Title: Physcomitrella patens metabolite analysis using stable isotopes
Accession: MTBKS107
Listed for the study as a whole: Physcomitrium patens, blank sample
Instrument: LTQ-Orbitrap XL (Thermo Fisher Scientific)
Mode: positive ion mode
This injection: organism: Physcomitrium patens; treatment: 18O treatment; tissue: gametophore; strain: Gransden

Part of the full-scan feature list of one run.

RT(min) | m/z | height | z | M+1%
15.16 | 339.246 | 3.3e4 | 3 | 44
15.16 | 182.165 | 2.9e4 | - | -
15.16 | 339.381 | 2.9e4 | - | -
15.16 | 188.613 | 2.7e4 | - | -
15.16 | 339.268 | 2.5e4 | - | -
15.16 | 449.224 | 2.4e4 | - | -
15.16 | 578.046 | 2.4e4 | - | -
15.16 | 578.211 | 2.1e4 | - | -
15.16 | 197.733 | 1.8e4 | - | -
15.16 | 170.391 | 1.8e4 | - | -
15.16 | 578.174 | 1.8e4 | - | -
15.16 | 170.398 | 1.7e4 | - | -
15.16 | 578.195 | 1.7e4 | - | -
15.16 | 170.394 | 1.7e4 | - | -
15.19 | 170.664 | 1.6e5 | - | -
15.19 | 252.243 | 1.3e5 | 1 | 19
15.19 | 170.139 | 1.2e5 | 2 | 14
15.19 | 171.160 | 1.1e5 | 2 | 26
15.19 | 340.324 | 8.0e4 | - | -
15.19 | 170.654 | 6.7e4 | - | -
15.19 | 740.612 | 5.3e4 | 1 | 25
15.19 | 192.670 | 4.7e4 | 2 | 30
15.19 | 197.738 | 4.7e4 | - | -
15.19 | 713.593 | 4.5e4 | - | -
15.19 | 188.636 | 4.4e4 | - | -
15.19 | 188.632 | 4.3e4 | - | -
15.19 | 578.059 | 4.3e4 | 3 | 76
15.19 | 188.624 | 4.1e4 | - | -
15.19 | 188.616 | 4.0e4 | - | -
15.19 | 188.628 | 3.9e4 | - | -
15.19 | 188.640 | 3.9e4 | - | -
15.19 | 188.620 | 3.7e4 | - | -
15.19 | 188.644 | 3.4e4 | - | -
15.19 | 188.651 | 3.1e4 | - | -
15.19 | 188.609 | 3.1e4 | - | -
15.19 | 188.648 | 3.0e4 | - | -
15.19 | 188.605 | 2.8e4 | - | -
15.19 | 578.096 | 2.6e4 | - | -
15.19 | 656.239 | 2.6e4 | - | -
15.19 | 134.107 | 2.6e4 | - | -
15.19 | 188.601 | 2.5e4 | - | -
15.19 | 188.659 | 2.3e4 | - | -
15.19 | 188.656 | 2.0e4 | - | -
15.19 | 170.386 | 2.0e4 | - | -
15.19 | 365.298 | 2.0e4 | - | -
15.19 | 472.490 | 1.9e4 | - | -
15.19 | 134.108 | 1.9e4 | - | -
15.19 | 188.663 | 1.8e4 | - | -
15.19 | 680.383 | 1.8e4 | - | -
15.19 | 170.364 | 1.8e4 | - | -
15.21 | 170.145 | 1.5e5 | 2 | 20
15.21 | 170.170 | 1.4e5 | 2 | 24
15.21 | 170.148 | 1.3e5 | 2 | 27
15.21 | 170.146 | 1.3e5 | 2 | 28
15.21 | 339.285 | 1.1e5 | 1 | 18
15.21 | 339.333 | 1.0e5 | 1 | 23
15.21 | 375.092 | 9.8e4 | 1 | 24
15.21 | 339.343 | 9.1e4 | 1 | 17
15.21 | 339.350 | 7.9e4 | - | -
15.21 | 280.229 | 7.7e4 | 1 | 32
15.21 | 339.275 | 6.2e4 | - | -
15.21 | 170.418 | 5.7e4 | - | -
15.21 | 170.191 | 5.5e4 | - | -
15.21 | 170.116 | 4.9e4 | 3 | 30
15.21 | 170.203 | 4.8e4 | - | -
15.21 | 170.138 | 4.6e4 | 2 | 38
15.21 | 339.356 | 4.2e4 | - | -
15.21 | 169.902 | 4.1e4 | 3 | 42
15.21 | 170.106 | 4.1e4 | - | -
15.21 | 170.199 | 4.0e4 | - | -
15.21 | 170.120 | 4.0e4 | - | -
15.21 | 578.290 | 3.5e4 | - | -
15.21 | 170.127 | 3.4e4 | - | -
15.21 | 170.205 | 3.2e4 | - | -
15.21 | 170.094 | 3.2e4 | 3 | 39
15.21 | 170.195 | 3.1e4 | - | -
15.21 | 170.229 | 3.1e4 | - | -
15.21 | 170.240 | 3.1e4 | - | -
15.21 | 170.112 | 2.9e4 | - | -
15.21 | 339.242 | 2.9e4 | - | -
15.21 | 578.226 | 2.7e4 | - | -
15.21 | 140.623 | 2.7e4 | - | -
15.21 | 578.312 | 2.6e4 | - | -
15.21 | 578.409 | 2.4e4 | - | -
15.21 | 610.224 | 2.3e4 | - | -
15.21 | 358.113 | 2.3e4 | - | -
15.21 | 340.039 | 2.2e4 | - | -
15.21 | 339.423 | 2.1e4 | - | -
15.21 | 339.188 | 2.0e4 | - | -
15.21 | 339.388 | 1.9e4 | - | -
15.21 | 578.251 | 1.8e4 | - | -
15.21 | 338.587 | 1.8e4 | - | -
15.21 | 339.218 | 1.8e4 | - | -
15.21 | 170.374 | 1.7e4 | - | -
15.24 | 195.648 | 1.0e5 | - | -
15.24 | 339.347 | 8.3e4 | - | -
15.24 | 170.182 | 7.6e4 | 2 | 23
15.24 | 170.142 | 7.4e4 | 2 | 38
15.24 | 170.178 | 6.2e4 | 2 | 28
15.24 | 170.137 | 6.0e4 | 2 | 34
15.24 | 339.262 | 3.9e4 | - | -
15.24 | 195.140 | 3.4e4 | - | -
15.24 | 339.250 | 3.1e4 | - | -
15.24 | 339.369 | 3.0e4 | - | -
15.24 | 339.363 | 3.0e4 | - | -
15.24 | 196.659 | 2.7e4 | - | -
15.24 | 195.160 | 2.4e4 | - | -
15.24 | 339.399 | 2.2e4 | - | -
15.27 | 195.157 | 3.0e4 | - | -
15.27 | 166.086 | 2.8e4 | - | -
15.27 | 578.351 | 2.2e4 | - | -
15.29 | 389.282 | 4.0e4 | - | -
15.29 | 559.177 | 3.9e4 | - | -
15.29 | 115.075 | 3.8e4 | - | -
15.29 | 133.086 | 2.9e4 | - | -
15.29 | 342.215 | 2.8e4 | - | -
15.29 | 633.443 | 2.3e4 | - | -
15.32 | 957.367 | 1.4e5 | 1 | 33
15.32 | 196.157 | 1.2e5 | - | -
15.32 | 479.187 | 1.0e5 | 2 | 32
15.32 | 288.171 | 7.3e4 | - | -
15.32 | 408.143 | 4.0e4 | - | -
15.32 | 330.218 | 3.8e4 | - | -
15.32 | 391.306 | 2.7e4 | - | -
15.32 | 195.170 | 1.8e4 | - | -
15.35 | 180.144 | 1.2e5 | - | -
15.35 | 242.085 | 5.4e4 | 1 | 15
15.35 | 244.089 | 3.8e4 | - | -
15.35 | 411.235 | 2.3e4 | - | -
15.37 | 306.166 | 8.8e4 | - | -
15.37 | 195.155 | 3.5e4 | - | -
15.37 | 195.648 | 3.4e4 | - | -
15.37 | 298.150 | 2.9e4 | - | -
15.37 | 308.170 | 2.8e4 | - | -
15.40 | 238.191 | 8.1e4 | 1 | 12
15.40 | 406.134 | 5.0e4 | 1 | 14
15.43 | 112.018 | 2.2e4 | - | -
15.43 | 279.004 | 1.8e4 | - | -
15.46 | 414.161 | 1.6e5 | 1 | 18
15.46 | 436.342 | 4.9e4 | - | -
15.46 | 418.080 | 4.7e4 | 1 | 16
15.46 | 420.085 | 4.3e4 | 1 | 17
15.46 | 111.020 | 4.1e4 | - | -
15.46 | 422.089 | 2.6e4 | - | -
15.46 | 230.985 | 1.8e4 | - | -
15.46 | 184.986 | 1.8e4 | - | -
15.46 | 684.235 | 1.8e4 | - | -
15.49 | 416.302 | 1.6e5 | 1 | 19
15.49 | 379.124 | 6.0e4 | 1 | 13
15.49 | 634.257 | 5.9e4 | 1 | 24
15.49 | 361.113 | 3.4e4 | - | -
15.53 | 180.138 | 1.2e5 | 1 | 13
15.53 | 316.085 | 9.1e4 | 1 | 12
15.53 | 610.224 | 2.7e4 | 1 | 23
15.57 | 171.149 | 1.4e5 | - | -
15.57 | 359.281 | 1.2e5 | 1 | 21
15.57 | 182.985 | 8.6e4 | - | -
15.57 | 485.359 | 7.0e4 | 1 | 28
15.57 | 180.646 | 3.7e4 | - | -
15.57 | 135.102 | 3.4e4 | - | -
15.57 | 279.159 | 1.8e4 | 1 | 24
15.57 | 233.150 | 1.7e4 | - | -
15.61 | 163.152 | 4.6e4 | 2 | 17
15.61 | 325.296 | 3.0e4 | 1 | 16
15.61 | 333.202 | 2.6e4 | 1 | 11
15.61 | 460.158 | 1.9e4 | - | -
15.65 | 302.196 | 1.3e5 | 1 | 13
15.65 | 361.077 | 9.1e4 | 1 | 15
15.70 | 377.648 | 6.7e4 | 2 | 38
15.70 | 571.180 | 3.8e4 | - | -
15.70 | 479.187 | 3.0e4 | - | -
15.70 | 771.314 | 2.6e4 | - | -
15.70 | 262.129 | 2.3e4 | - | -
15.70 | 276.108 | 2.1e4 | - | -
15.70 | 113.133 | 1.9e4 | - | -
15.74 | 569.209 | 8.8e4 | 1 | 25
15.74 | 173.638 | 4.2e4 | 2 | 15
15.74 | 256.850 | 2.6e4 | 3 | 42
15.78 | 315.119 | 9.1e4 | 1 | 14
15.78 | 214.655 | 5.5e4 | 2 | 23
15.78 | 428.302 | 3.6e4 | 1 | 24
15.78 | 203.139 | 3.4e4 | - | -
15.78 | 494.187 | 2.0e4 | - | -
15.78 | 698.251 | 1.9e4 | - | -
15.86 | 462.161 | 1.7e5 | 1 | 18
15.86 | 515.187 | 8.9e4 | 1 | 20
15.86 | 466.169 | 8.0e4 | 1 | 16
15.86 | 606.149 | 5.2e4 | 1 | 23
15.86 | 236.678 | 4.1e4 | 2 | 21
15.86 | 147.044 | 3.7e4 | - | -
15.86 | 265.112 | 2.6e4 | - | -
15.86 | 610.157 | 2.1e4 | - | -
15.86 | 414.161 | 1.8e4 | - | -
15.89 | 522.182 | 1.3e5 | 1 | 22
15.89 | 604.144 | 3.9e4 | - | -
15.89 | 505.155 | 3.2e4 | 1 | 30
15.89 | 370.134 | 2.8e4 | - | -
15.92 | 360.165 | 2.0e4 | - | -
15.92 | 221.170 | 1.9e4 | - | -
15.92 | 311.160 | 1.8e4 | - | -
